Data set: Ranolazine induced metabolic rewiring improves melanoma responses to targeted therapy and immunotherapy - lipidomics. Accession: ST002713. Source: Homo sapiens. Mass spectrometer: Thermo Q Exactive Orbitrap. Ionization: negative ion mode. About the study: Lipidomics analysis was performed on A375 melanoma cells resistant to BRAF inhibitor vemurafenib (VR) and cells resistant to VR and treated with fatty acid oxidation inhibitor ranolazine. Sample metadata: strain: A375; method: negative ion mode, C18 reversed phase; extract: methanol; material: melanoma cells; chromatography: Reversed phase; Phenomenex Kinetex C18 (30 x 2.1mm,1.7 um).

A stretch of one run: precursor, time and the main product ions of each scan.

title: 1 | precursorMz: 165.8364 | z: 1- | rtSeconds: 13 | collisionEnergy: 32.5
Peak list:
    78.9576 / 3
    92.1017 / 2
    96.9683 / 6
    165.8365 / 100
//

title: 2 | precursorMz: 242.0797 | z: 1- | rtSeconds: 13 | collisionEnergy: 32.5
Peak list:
    65.9322 / 17
    78.9576 / 91
    150.1092 / 18
    152.9947 / 27
    168.0422 / 100
    215.0591 / 22
    218.9468 / 18
    242.0798 / 81
//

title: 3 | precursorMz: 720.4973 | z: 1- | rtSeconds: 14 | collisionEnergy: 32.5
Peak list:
    58.9842 / 7
    75.9181 / 7
    92.0991 / 8
    92.9265 / 100
    94.9237 / 69
    96.9206 / 10
    106.9339 / 8
    150.8854 / 12
    268.8008 / 11
    298.7225 / 7
    377.8121 / 10
    432.7198 / 10
    453.5535 / 9
//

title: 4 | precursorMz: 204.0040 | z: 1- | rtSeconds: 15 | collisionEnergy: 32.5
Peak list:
    92.9264 / 5
    102.0548 / 31
    128.0342 / 34
    146.0449 / 100
    168.0270 / 15
//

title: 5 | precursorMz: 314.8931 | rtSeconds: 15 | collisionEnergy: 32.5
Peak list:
    92.9266 / 100
    116.9712 / 4
    150.8855 / 4
//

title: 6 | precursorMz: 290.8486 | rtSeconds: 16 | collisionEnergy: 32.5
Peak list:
    59.0124 / 1
    92.9266 / 100
    127.0002 / 2
    150.8858 / 7
    208.8448 / 1
//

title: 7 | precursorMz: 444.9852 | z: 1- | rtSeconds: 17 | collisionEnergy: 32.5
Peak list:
    59.0124 / 7
    92.1002 / 1
    92.9267 / 2
    94.9238 / 1
    116.9712 / 100
    141.0158 / 13
    198.9753 / 4
    280.8952 / 3
    280.9785 / 1
//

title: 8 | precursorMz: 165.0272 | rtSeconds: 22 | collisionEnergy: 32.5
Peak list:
    78.9576 / 3
    83.0236 / 100
    92.0992 / 1
    96.9683 / 8
    149.0084 / 6
//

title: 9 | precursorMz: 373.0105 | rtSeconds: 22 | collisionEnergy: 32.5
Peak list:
    51.0260 / 13
    59.0123 / 45
    92.1002 / 44
    92.9267 / 100
    94.9076 / 19
    127.0001 / 54
    141.0159 / 65
    202.0480 / 16
    205.7826 / 16
//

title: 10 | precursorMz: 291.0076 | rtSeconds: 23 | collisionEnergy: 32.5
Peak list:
    59.0123 / 11
    92.9266 / 100
    127.0001 / 20
    150.8857 / 8
    169.8645 / 5
//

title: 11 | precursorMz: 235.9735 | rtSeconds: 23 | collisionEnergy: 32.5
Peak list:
    59.0124 / 100
    75.9107 / 3
    92.1002 / 4
    114.0638 / 4
    154.0114 / 8
    174.0546 / 4
    180.2317 / 4
    191.9840 / 9
//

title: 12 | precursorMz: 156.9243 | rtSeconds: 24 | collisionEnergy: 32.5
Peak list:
    56.0009 / 1
    59.0124 / 54
    71.0122 / 2
    78.9576 / 39
    81.8667 / 1
    96.9682 / 100
    98.9727 / 2
    113.0958 / 5
    113.9249 / 5
    131.8472 / 1
    138.9138 / 13
    139.0747 / 1
    156.9245 / 5
//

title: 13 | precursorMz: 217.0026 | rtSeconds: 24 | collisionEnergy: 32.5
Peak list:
    59.0124 / 77
    60.9078 / 3
    71.9434 / 3
    78.9576 / 47
    96.9210 / 3
    96.9682 / 100
    132.9812 / 4
    142.9343 / 3
    152.0965 / 3
    174.9918 / 25
    198.9175 / 7
    217.0032 / 18
//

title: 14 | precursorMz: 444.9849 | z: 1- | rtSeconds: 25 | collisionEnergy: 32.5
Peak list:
    59.0123 / 8
    80.0519 / 6
    109.0155 / 6
    116.9712 / 100
    117.1292 / 6
    141.0160 / 14
    175.8362 / 8
    212.1285 / 7
//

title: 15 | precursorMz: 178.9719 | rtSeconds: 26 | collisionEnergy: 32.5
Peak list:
    78.9576 / 27
    96.9682 / 100
//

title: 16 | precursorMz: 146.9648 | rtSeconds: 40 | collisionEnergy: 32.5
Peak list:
    61.9869 / 100
    92.1007 / 1
//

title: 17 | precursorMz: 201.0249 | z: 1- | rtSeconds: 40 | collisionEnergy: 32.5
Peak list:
    59.0124 / 100
    78.9576 / 5
    80.0282 / 3
    81.0779 / 3
    157.0348 / 10
    158.8922 / 4
    201.0251 / 13
//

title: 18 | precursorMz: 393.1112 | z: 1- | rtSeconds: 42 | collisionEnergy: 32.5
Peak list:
    54.3706 / 74
    63.4062 / 73
    71.6212 / 95
    73.5032 / 96
    85.1538 / 100
    85.6848 / 88
    88.4522 / 83
    110.4435 / 86
//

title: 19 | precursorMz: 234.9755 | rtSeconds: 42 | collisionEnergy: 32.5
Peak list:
    59.0124 / 100
    66.9254 / 1
    88.0976 / 1
    92.1009 / 1
    131.9713 / 2
    133.0338 / 1
    148.9378 / 2
    190.9852 / 2
    207.9524 / 6
    229.2442 / 1
//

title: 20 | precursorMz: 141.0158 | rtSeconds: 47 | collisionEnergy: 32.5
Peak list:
    59.0124 / 100
//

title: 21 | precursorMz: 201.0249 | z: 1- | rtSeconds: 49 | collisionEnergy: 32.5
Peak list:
    50.9721 / 2
    59.0124 / 100
    78.9578 / 4
    148.8084 / 3
    157.0347 / 5
    158.8922 / 3
    201.0249 / 11
//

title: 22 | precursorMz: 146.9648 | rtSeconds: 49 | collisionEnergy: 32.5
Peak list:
    61.9869 / 100
//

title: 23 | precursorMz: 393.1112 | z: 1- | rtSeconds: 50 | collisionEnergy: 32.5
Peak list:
    51.9000 / 71
    78.9933 / 89
    88.0388 / 81
    273.1833 / 91
    372.4334 / 100
//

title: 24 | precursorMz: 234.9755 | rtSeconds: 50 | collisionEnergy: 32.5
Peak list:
    59.0124 / 100
    105.8503 / 1
    106.9275 / 1
    131.9717 / 1
    148.9378 / 2
    175.9621 / 1
    182.8028 / 1
    207.9509 / 6
    234.9757 / 2
//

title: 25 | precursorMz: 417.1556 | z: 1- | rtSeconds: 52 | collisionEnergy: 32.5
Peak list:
    59.0124 / 100
//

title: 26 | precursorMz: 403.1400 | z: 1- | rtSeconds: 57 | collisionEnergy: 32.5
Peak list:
    50.8677 / 61
    56.0698 / 72
    56.8849 / 78
    59.7809 / 65
    63.1559 / 84
    69.6813 / 71
    72.7180 / 68
    74.3301 / 81
    118.9400 / 80
    184.7041 / 94
    213.7094 / 100
//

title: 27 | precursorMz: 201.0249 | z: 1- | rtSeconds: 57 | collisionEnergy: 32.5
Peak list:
    59.0124 / 100
    78.9577 / 3
    99.9246 / 5
    157.0348 / 9
    178.2310 / 3
    187.2276 / 2
    201.0254 / 14
//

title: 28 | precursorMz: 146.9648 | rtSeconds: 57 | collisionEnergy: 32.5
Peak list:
    61.9869 / 100
//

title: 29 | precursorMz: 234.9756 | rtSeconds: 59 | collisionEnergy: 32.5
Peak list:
    59.0124 / 100
    118.8810 / 1
    131.9714 / 2
    145.8938 / 1
    148.9380 / 3
    175.9614 / 2
    207.9511 / 6
    234.9748 / 2
//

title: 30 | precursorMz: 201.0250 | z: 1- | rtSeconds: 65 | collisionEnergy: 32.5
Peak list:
    59.0124 / 100
    92.0998 / 3
    99.9244 / 4
    157.0349 / 8
    201.0243 / 16
//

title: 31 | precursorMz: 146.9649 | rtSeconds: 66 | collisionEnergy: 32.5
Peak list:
    61.9869 / 100
//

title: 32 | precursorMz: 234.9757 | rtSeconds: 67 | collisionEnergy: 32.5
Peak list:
    59.0124 / 100
    131.9715 / 3
    148.9378 / 3
    174.9528 / 1
    175.9622 / 2
    207.9518 / 6
    234.9759 / 1
//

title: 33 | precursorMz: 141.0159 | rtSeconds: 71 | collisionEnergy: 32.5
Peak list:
    59.0124 / 100
//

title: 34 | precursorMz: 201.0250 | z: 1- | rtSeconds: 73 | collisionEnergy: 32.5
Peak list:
    59.0124 / 100
    87.0078 / 3
    99.9247 / 8
    157.0347 / 11
    159.0138 / 3
    201.0253 / 13
//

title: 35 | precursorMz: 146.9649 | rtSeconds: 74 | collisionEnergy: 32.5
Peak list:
    61.9869 / 100
//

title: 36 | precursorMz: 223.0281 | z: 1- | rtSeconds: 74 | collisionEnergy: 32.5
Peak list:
    74.9892 / 5
    92.9633 / 4
    126.1194 / 3
    136.9890 / 3
    138.1325 / 3
    185.8019 / 3
    192.1175 / 3
    223.0281 / 100
//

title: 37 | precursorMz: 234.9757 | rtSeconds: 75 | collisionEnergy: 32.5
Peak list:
    59.0124 / 100
    131.9715 / 1
    148.9383 / 3
    175.9618 / 1
    207.9514 / 6
    234.9767 / 2
//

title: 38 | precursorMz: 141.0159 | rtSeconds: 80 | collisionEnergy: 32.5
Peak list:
    59.0124 / 100
//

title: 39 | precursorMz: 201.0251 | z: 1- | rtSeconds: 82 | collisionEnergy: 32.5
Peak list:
    59.0124 / 100
    68.9160 / 2
    82.9712 / 3
    99.9245 / 11
    108.9496 / 3
    157.0349 / 8
    158.8921 / 5
    201.0257 / 21
//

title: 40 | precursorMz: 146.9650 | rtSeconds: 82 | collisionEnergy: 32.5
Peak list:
    61.9869 / 100
//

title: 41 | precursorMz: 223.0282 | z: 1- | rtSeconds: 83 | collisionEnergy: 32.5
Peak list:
    50.2605 / 3
    72.4137 / 3
    75.4648 / 4
    82.7129 / 3
    123.1830 / 4
    127.9675 / 3
    223.0280 / 100
//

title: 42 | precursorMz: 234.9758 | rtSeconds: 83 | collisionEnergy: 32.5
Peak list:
    59.0124 / 100
    89.9242 / 1
    102.9320 / 1
    131.9712 / 2
    148.9381 / 3
    174.9526 / 1
    175.9616 / 2
    194.2111 / 1
    207.9518 / 7
    234.9744 / 2
//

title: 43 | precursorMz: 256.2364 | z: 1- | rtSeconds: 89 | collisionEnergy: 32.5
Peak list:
    54.1758 / 5
    54.3631 / 4
    54.5872 / 4
    57.4226 / 5
    256.2363 / 100
//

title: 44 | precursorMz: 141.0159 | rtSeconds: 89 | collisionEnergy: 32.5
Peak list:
    59.0124 / 100
//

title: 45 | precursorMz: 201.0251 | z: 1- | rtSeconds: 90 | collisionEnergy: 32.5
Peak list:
    59.0124 / 100
    92.1019 / 3
    99.9244 / 11
    157.0346 / 12
    172.9483 / 3
    201.0246 / 22
//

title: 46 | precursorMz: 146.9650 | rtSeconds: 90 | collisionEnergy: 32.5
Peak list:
    61.9869 / 100
//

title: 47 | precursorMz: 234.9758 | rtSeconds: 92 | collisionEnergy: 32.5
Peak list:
    54.9417 / 1
    59.0124 / 100
    131.9715 / 2
    148.9380 / 4
    175.9607 / 2
    207.9521 / 6
    232.9199 / 1
    234.9757 / 2
//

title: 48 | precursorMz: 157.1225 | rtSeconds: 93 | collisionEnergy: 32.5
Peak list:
    52.9080 / 1
    57.0329 / 2
    59.0123 / 9
    74.0065 / 2
    85.0645 / 2
    97.0648 / 3
    98.9377 / 4
    111.0801 / 4
    113.0958 / 7
    113.9250 / 11
    115.0849 / 2
    139.0748 / 5
    157.1224 / 100
//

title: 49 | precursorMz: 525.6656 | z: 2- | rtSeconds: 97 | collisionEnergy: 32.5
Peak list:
    78.9576 / 100
    88.9301 / 10
    92.1005 / 18
    119.2993 / 12
    134.0460 / 40
    158.9241 / 14
    159.7880 / 11
    502.5506 / 13
//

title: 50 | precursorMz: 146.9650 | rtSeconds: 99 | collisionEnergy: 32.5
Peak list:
    61.9869 / 100
//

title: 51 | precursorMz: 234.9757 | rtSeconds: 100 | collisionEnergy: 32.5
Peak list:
    59.0124 / 100
    66.0931 / 1
    131.9713 / 2
    148.9376 / 2
    175.9621 / 2
    207.9516 / 6
//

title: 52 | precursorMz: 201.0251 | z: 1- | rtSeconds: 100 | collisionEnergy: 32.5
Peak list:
    59.0124 / 100
    85.9382 / 3
    92.0995 / 5
    92.1044 / 3
    99.9244 / 11
    157.0346 / 10
    201.0251 / 17
//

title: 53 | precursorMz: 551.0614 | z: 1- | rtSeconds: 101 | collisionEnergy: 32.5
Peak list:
    61.9869 / 100
    85.0059 / 9
    143.9729 / 9
    236.8710 / 11
    306.1252 / 12
    346.4030 / 10
    366.7714 / 11
    377.4310 / 11
    381.0488 / 87
    471.0728 / 10
    488.0673 / 60
//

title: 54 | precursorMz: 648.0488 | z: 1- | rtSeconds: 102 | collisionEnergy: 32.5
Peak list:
    100.9324 / 42
    115.9195 / 100
    158.9745 / 33
    267.8995 / 10
    403.0383 / 9
//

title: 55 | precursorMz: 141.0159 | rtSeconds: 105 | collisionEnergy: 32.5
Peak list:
    59.0124 / 100
//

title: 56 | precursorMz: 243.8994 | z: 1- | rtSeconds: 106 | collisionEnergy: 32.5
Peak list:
    61.9869 / 100
    115.9194 / 18
    197.9058 / 38
    243.8993 / 14
//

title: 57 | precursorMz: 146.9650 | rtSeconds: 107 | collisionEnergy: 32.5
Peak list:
    61.9869 / 100
//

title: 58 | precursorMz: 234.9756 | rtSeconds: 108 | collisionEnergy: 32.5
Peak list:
    59.0124 / 100
    102.9319 / 2
    128.0782 / 2
    131.9711 / 2
    148.9377 / 5
    157.9350 / 1
    175.9623 / 2
    190.9863 / 2
    207.9516 / 4
    230.8935 / 2
    234.9751 / 2
//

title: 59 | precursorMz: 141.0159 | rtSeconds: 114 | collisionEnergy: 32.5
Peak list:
    59.0124 / 100
//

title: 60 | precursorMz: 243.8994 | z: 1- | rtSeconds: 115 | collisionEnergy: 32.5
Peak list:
    50.8991 / 3
    61.9869 / 100
    100.9324 / 4
    115.9194 / 16
    124.1197 / 4
    144.9457 / 3
    197.9056 / 33
    243.8994 / 15
//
